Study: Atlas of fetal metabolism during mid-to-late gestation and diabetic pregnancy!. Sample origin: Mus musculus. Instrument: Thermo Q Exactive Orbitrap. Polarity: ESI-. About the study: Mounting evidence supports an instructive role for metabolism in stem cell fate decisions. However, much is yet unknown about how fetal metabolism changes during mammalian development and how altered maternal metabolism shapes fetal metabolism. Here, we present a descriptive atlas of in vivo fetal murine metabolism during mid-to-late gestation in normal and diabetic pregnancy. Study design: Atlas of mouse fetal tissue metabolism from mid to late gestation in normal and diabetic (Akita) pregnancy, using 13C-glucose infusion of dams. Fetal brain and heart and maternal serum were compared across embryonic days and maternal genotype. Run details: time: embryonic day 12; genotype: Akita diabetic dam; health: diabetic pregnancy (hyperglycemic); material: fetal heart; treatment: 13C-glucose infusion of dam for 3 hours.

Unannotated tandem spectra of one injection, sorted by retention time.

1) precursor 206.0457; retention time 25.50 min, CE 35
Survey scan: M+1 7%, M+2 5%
Medium, 5–25 %: 79.9556
Tall, > 25 %: 166.0529

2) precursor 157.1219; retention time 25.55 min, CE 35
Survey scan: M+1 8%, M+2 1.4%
Short, ≤ 5 %: 82.0015
Medium, 5–25 %: 113.0594; 90.9698
Tall, > 25 %: 157.1221

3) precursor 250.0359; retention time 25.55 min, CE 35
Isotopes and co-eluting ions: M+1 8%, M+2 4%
Short, ≤ 5 %: 79.9561
Tall, > 25 %: 166.0529

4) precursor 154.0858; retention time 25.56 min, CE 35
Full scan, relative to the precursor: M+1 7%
Short, ≤ 5 %: 62.8986
Medium, 5–25 %: 127.0250; 85.0027; 130.8780
Tall, > 25 %: 154.0860

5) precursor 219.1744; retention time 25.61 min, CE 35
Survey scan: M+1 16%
Short, ≤ 5 %: 219.2558; 219.1145; 219.0809; 219.1395; 219.2195
Tall, > 25 %: 219.1745

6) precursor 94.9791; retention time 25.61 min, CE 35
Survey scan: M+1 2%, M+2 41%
Tall, > 25 %: 76.9686; 94.9791

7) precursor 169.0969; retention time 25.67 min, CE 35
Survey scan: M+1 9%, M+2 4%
Short, ≤ 5 %: 81.9517; 125.0958; 142.1220; 68.0128; 66.0335; 80.0036
Medium, 5–25 %: 71.0124
Tall, > 25 %: 169.0969

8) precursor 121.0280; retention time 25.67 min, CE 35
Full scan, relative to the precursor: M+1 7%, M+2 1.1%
Short, ≤ 5 %: 75.9243
Medium, 5–25 %: 93.0329; 94.9914
Tall, > 25 %: 121.0280

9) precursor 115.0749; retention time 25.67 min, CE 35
Short, ≤ 5 %: 87.0552; 57.9270; 58.9421
Medium, 5–25 %: 71.0489; 68.9944
Tall, > 25 %: 71.0124; 115.0749

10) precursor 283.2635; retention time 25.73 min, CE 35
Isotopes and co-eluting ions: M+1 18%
Short, ≤ 5 %: 166.0528
Tall, > 25 %: 283.2635

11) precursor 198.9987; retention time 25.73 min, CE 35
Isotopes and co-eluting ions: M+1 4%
Short, ≤ 5 %: 130.9913; 181.1327
Medium, 5–25 %: 58.9924; 146.9860
Tall, > 25 %: 128.9954; 68.9943

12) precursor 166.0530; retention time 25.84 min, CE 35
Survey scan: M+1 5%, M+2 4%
Short, ≤ 5 %: 80.9637; 122.9659
Medium, 5–25 %: 68.9943
Tall, > 25 %: 166.0530; 79.9558

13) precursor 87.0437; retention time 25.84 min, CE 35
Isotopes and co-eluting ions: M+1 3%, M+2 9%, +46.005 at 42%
Short, ≤ 5 %: 66.4351; 81.2509; 75.7758
Tall, > 25 %: 87.0437

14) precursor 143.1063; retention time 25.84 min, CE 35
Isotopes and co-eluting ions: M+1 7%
Short, ≤ 5 %: 92.9941
Medium, 5–25 %: 99.0436; 78.9986; 109.1379; 73.0278
Tall, > 25 %: 143.1064

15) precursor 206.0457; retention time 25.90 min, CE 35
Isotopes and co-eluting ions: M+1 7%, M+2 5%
Medium, 5–25 %: 79.9557
Tall, > 25 %: 166.0530

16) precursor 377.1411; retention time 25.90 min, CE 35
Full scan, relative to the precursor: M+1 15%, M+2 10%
Short, ≤ 5 %: 79.9560
Tall, > 25 %: 166.0531

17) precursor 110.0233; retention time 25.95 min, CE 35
Tall, > 25 %: 91.2413; 60.8557; 96.5056; 98.5227; 58.1180; 74.2755; 62.5581; 101.1721; 65.3928; 84.8770; 62.2647; 56.8274

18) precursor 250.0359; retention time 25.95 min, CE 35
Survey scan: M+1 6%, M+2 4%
Short, ≤ 5 %: 79.9559
Tall, > 25 %: 166.0530

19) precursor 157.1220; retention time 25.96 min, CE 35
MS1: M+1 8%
Short, ≤ 5 %: 97.0640; 63.9951
Medium, 5–25 %: 113.0592; 90.9699
Tall, > 25 %: 157.1220

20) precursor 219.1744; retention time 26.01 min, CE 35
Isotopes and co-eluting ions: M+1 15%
Short, ≤ 5 %: 219.2091; 219.2543; 219.1157; 219.1308; 219.0821
Tall, > 25 %: 219.1745

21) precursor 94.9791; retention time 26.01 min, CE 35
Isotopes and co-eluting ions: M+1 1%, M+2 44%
Tall, > 25 %: 76.9685; 94.9791

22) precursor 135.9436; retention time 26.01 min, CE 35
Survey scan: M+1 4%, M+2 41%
Short, ≤ 5 %: 80.9638
Tall, > 25 %: 109.9406; 135.9437

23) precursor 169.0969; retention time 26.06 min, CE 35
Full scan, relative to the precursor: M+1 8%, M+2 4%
Short, ≤ 5 %: 140.0697; 125.0953; 81.9516; 82.0280; 165.9571; 128.9194; 106.8697; 71.0155
Medium, 5–25 %: 71.0124
Tall, > 25 %: 169.0969

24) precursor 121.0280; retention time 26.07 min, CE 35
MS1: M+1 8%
Short, ≤ 5 %: 94.9919; 77.9016
Medium, 5–25 %: 93.0332
Tall, > 25 %: 121.0281

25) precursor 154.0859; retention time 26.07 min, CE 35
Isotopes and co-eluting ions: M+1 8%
Medium, 5–25 %: 127.0247; 85.0027
Tall, > 25 %: 154.0861

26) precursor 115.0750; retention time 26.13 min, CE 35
Short, ≤ 5 %: 87.0548; 85.0719; 106.1239; 95.9584; 62.9731
Medium, 5–25 %: 68.9942; 71.0486
Tall, > 25 %: 71.0124; 115.0749

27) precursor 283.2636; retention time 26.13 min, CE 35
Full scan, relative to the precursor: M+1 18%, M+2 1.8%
Short, ≤ 5 %: 166.0532
Tall, > 25 %: 283.2635

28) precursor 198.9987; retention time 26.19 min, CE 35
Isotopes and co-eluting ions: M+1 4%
Medium, 5–25 %: 68.9943; 58.9924; 146.9862
Tall, > 25 %: 128.9954

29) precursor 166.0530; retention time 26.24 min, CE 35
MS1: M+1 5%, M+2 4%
Short, ≤ 5 %: 68.9943; 80.9637; 122.9661
Tall, > 25 %: 166.0530; 79.9558

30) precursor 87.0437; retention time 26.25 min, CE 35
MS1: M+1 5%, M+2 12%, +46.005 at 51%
Short, ≤ 5 %: 62.0788
Tall, > 25 %: 87.0437

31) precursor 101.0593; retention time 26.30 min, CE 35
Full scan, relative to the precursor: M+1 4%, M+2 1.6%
Medium, 5–25 %: 59.0235; 60.0076; 59.0490
Tall, > 25 %: 59.0124; 57.0332

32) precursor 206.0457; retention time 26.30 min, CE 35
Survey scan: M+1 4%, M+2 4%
Short, ≤ 5 %: 166.0307
Medium, 5–25 %: 79.9557
Tall, > 25 %: 166.0530

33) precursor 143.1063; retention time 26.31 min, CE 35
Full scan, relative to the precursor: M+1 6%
Medium, 5–25 %: 99.0434; 78.9988; 83.9360; 132.9164
Tall, > 25 %: 143.1063

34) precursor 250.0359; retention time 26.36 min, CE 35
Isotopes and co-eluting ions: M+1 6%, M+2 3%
Short, ≤ 5 %: 79.9560
Tall, > 25 %: 166.0530

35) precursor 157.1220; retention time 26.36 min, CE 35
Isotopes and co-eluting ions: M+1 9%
Short, ≤ 5 %: 97.0648; 141.0825; 150.8603
Medium, 5–25 %: 113.0591; 90.9698
Tall, > 25 %: 157.1220

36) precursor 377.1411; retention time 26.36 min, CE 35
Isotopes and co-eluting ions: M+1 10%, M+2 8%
Short, ≤ 5 %: 79.9560; 135.9439
Tall, > 25 %: 166.0530

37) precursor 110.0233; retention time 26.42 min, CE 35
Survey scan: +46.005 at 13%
Tall, > 25 %: 73.7521; 68.6868; 80.0418; 64.4067; 50.7396; 57.4126; 53.7487

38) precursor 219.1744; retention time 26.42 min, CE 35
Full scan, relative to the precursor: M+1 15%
Short, ≤ 5 %: 219.0862; 219.1142; 219.1321; 219.2516; 219.2083
Tall, > 25 %: 219.1745

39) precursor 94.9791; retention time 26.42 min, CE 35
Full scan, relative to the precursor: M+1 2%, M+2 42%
Tall, > 25 %: 76.9686; 94.9791

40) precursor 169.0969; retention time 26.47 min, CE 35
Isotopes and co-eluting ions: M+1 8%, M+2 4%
Short, ≤ 5 %: 125.0957; 82.0285; 66.0334; 75.9271; 142.1225; 81.9518; 113.1427; 68.0128; 50.0557
Medium, 5–25 %: 71.0124
Tall, > 25 %: 169.0968

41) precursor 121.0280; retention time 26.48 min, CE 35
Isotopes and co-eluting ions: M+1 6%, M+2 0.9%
Medium, 5–25 %: 93.0331; 94.9912
Tall, > 25 %: 121.0281

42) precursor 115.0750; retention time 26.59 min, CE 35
Short, ≤ 5 %: 87.0551; 97.0283; 112.9295
Medium, 5–25 %: 68.9943; 71.0488; 59.0124
Tall, > 25 %: 71.0124; 115.0750

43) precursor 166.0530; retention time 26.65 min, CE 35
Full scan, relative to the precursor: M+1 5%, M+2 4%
Short, ≤ 5 %: 68.9943; 80.9637; 122.9665
Tall, > 25 %: 166.0529; 79.9558

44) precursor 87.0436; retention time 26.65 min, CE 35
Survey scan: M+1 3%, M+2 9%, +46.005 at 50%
Short, ≤ 5 %: 54.9735; 78.7029; 85.4884; 60.2255
Tall, > 25 %: 87.0436

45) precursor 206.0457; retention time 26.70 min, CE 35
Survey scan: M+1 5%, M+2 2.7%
Medium, 5–25 %: 79.9557
Tall, > 25 %: 166.0530

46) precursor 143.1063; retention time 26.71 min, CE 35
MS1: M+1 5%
Short, ≤ 5 %: 100.0385; 105.9470
Medium, 5–25 %: 99.0436; 78.9985; 99.0798
Tall, > 25 %: 143.1062

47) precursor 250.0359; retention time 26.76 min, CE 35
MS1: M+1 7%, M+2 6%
Short, ≤ 5 %: 79.9560
Tall, > 25 %: 166.0530

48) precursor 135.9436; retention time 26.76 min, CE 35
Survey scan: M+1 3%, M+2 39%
Short, ≤ 5 %: 93.0334; 80.9633; 109.9100
Tall, > 25 %: 109.9406; 135.9436

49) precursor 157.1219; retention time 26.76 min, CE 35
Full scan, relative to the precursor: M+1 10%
Short, ≤ 5 %: 132.9326; 153.1367; 50.9497
Medium, 5–25 %: 113.0591; 90.9700
Tall, > 25 %: 157.1220

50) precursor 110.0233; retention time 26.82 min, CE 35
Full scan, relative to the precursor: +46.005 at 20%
Tall, > 25 %: 91.2444; 107.4088; 56.0535

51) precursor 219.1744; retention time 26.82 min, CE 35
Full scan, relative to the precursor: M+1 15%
Short, ≤ 5 %: 219.1306; 219.2671; 219.1141; 219.0941; 219.2088
Tall, > 25 %: 219.1745

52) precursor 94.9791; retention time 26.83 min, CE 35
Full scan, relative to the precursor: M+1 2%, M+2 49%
Tall, > 25 %: 76.9686; 94.9791

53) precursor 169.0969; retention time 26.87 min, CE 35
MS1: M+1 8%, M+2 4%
Short, ≤ 5 %: 125.0956; 66.0334; 82.0281; 140.0699; 68.0123; 68.8899; 71.0089
Medium, 5–25 %: 71.0123
Tall, > 25 %: 169.0968

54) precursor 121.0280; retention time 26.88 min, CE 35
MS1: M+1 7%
Short, ≤ 5 %: 68.0584
Medium, 5–25 %: 93.0331; 94.9917
Tall, > 25 %: 121.0281

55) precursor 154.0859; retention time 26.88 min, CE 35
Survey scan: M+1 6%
Medium, 5–25 %: 128.8482; 116.1493
Tall, > 25 %: 154.0860; 127.0244

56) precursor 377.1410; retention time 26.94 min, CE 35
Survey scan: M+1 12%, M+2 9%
Short, ≤ 5 %: 79.9558
Tall, > 25 %: 166.0530

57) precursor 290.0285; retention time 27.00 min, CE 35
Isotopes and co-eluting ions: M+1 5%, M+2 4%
Short, ≤ 5 %: 193.5820; 249.7519; 107.8400; 86.7095; 192.9365; 50.5606
Medium, 5–25 %: 91.2421; 119.7616; 150.4975
Tall, > 25 %: 166.0530

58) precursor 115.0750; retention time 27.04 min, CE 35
Medium, 5–25 %: 71.0488; 68.9942; 59.0124
Tall, > 25 %: 71.0124; 115.0750

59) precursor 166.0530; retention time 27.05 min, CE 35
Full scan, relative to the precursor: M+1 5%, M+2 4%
Short, ≤ 5 %: 68.9943; 80.9637; 122.9659
Tall, > 25 %: 166.0529; 79.9558

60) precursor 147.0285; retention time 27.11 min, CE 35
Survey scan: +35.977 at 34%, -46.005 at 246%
Tall, > 25 %: 147.0273; 85.0285; 61.0668

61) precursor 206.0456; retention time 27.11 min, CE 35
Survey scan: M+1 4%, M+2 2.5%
Medium, 5–25 %: 79.9556
Tall, > 25 %: 166.0529

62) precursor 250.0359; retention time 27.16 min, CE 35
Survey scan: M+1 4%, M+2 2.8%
Short, ≤ 5 %: 79.9558
Tall, > 25 %: 166.0529

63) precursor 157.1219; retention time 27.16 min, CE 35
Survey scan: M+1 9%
Short, ≤ 5 %: 97.0641; 145.9146; 81.0216
Medium, 5–25 %: 90.9698; 113.0592
Tall, > 25 %: 157.1220
